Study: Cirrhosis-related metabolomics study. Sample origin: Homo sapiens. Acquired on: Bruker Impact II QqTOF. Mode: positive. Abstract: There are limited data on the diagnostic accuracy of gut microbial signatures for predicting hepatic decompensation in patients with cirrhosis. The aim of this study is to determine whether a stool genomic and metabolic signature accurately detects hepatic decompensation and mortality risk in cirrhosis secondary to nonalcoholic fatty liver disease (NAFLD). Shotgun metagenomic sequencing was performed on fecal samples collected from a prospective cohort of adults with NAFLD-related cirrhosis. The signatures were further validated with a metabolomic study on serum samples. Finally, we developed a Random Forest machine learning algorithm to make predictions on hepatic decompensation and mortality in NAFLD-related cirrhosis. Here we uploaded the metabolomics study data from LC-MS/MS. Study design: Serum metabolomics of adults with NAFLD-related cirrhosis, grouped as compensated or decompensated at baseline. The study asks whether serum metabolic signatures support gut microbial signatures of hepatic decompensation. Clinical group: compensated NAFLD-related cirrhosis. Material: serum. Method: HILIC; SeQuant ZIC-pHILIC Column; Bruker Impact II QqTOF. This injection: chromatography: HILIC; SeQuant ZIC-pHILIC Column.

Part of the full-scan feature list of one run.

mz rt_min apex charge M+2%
810.316 3.55 9.8e2 - -
740.521 3.55 9.7e2 - -
701.992 3.55 8.1e2 - -
188.126 3.64 2.3e3 - -
633.257 3.64 1.6e3 - -
730.316 3.64 1.5e3 - -
724.712 3.64 1.5e3 - -
760.531 3.64 1.5e3 - -
693.088 3.64 9.6e2 - -
713.696 3.64 9.6e2 - -
828.828 3.64 8.9e2 - -
868.851 3.64 7.9e2 - -
153.089 3.69 2.4e3 - -
733.316 3.69 1.6e3 - -
724.910 3.69 1.5e3 - -
678.478 3.69 1.5e3 - -
687.482 3.69 1.4e3 - -
141.053 3.69 1.2e3 - -
737.115 3.69 1.1e3 - -
861.349 3.69 9.9e2 - -
728.302 3.69 9.4e2 - -
905.128 3.69 8.7e2 - -
833.183 3.69 8.4e2 - -
711.495 3.69 8.2e2 - -
706.901 3.69 7.6e2 - -
295.174 3.69 7.3e2 - -
443.146 3.74 2.3e3 - -
176.090 3.74 1.8e3 - -
195.100 3.74 1.7e3 - -
727.913 3.74 1.5e3 - -
747.727 3.74 1.4e3 - -
250.988 3.74 1.3e3 - -
710.300 3.74 1.3e3 - -
722.508 3.74 1.1e3 - -
821.328 3.74 1.1e3 - -
897.382 3.74 1.1e3 - -
872.356 3.74 1.1e3 - -
415.213 3.74 9.3e2 - -
386.239 3.74 8.8e2 - -
894.365 3.74 7.4e2 - -
872.105 3.74 7.2e2 - -
131.116 3.79 1.7e3 - -
707.299 3.79 1.6e3 - -
760.332 3.79 1.6e3 - -
742.123 3.79 1.5e3 - -
753.732 3.79 1.4e3 - -
734.111 3.79 1.3e3 - -
741.924 3.79 1.2e3 - -
86.097 3.79 1.2e3 - -
768.142 3.79 1.1e3 - -
854.587 3.79 1.1e3 - -
804.164 3.79 1.1e3 - -
865.100 3.79 9.8e2 - -
736.321 3.84 1.6e3 - -
730.915 3.84 1.6e3 - -
718.907 3.84 1.4e3 - -
776.947 3.84 1.4e3 - -
785.755 3.84 1.2e3 - -
111.055 3.84 7.4e2 - -
173.127 3.89 2.0e3 - -
716.502 3.89 2.0e3 - -
745.124 3.89 1.7e3 - -
248.150 3.89 1.3e3 - -
725.309 3.89 1.1e3 - -
702.490 3.89 1.1e3 - -
882.615 3.89 1.1e3 - -
737.514 3.89 1.0e3 - -
810.163 3.89 9.6e2 - -
690.082 3.89 8.8e2 - -
869.101 3.89 8.4e2 - -
257.150 3.94 1.8e3 - -
721.910 3.94 1.8e3 - -
191.162 3.94 1.8e3 - -
814.068 3.94 1.2e3 - -
839.182 3.94 1.1e3 - -
342.214 3.94 1.1e3 - -
778.537 3.94 1.1e3 - -
731.180 3.94 7.3e2 - -
416.316 3.99 2.2e3 - -
757.132 3.99 1.7e3 - -
777.147 3.99 1.5e3 - -
771.143 3.99 1.5e3 - -
518.330 3.99 1.3e3 - -
769.336 3.99 1.2e3 - -
684.479 3.99 1.2e3 - -
854.348 3.99 9.9e2 - -
861.098 3.99 9.3e2 - -
835.831 3.99 9.2e2 - -
774.541 4.04 2.3e3 - -
750.928 4.04 2.1e3 - -
765.935 4.04 1.8e3 - -
766.136 4.04 1.6e3 - -
578.340 4.04 1.5e3 - -
788.545 4.04 1.4e3 - -
815.172 4.04 1.4e3 - -
701.295 4.04 1.4e3 - -
716.305 4.04 1.3e3 - -
779.950 4.04 1.3e3 - -
731.113 4.04 1.2e3 - -
660.462 4.04 1.2e3 - -
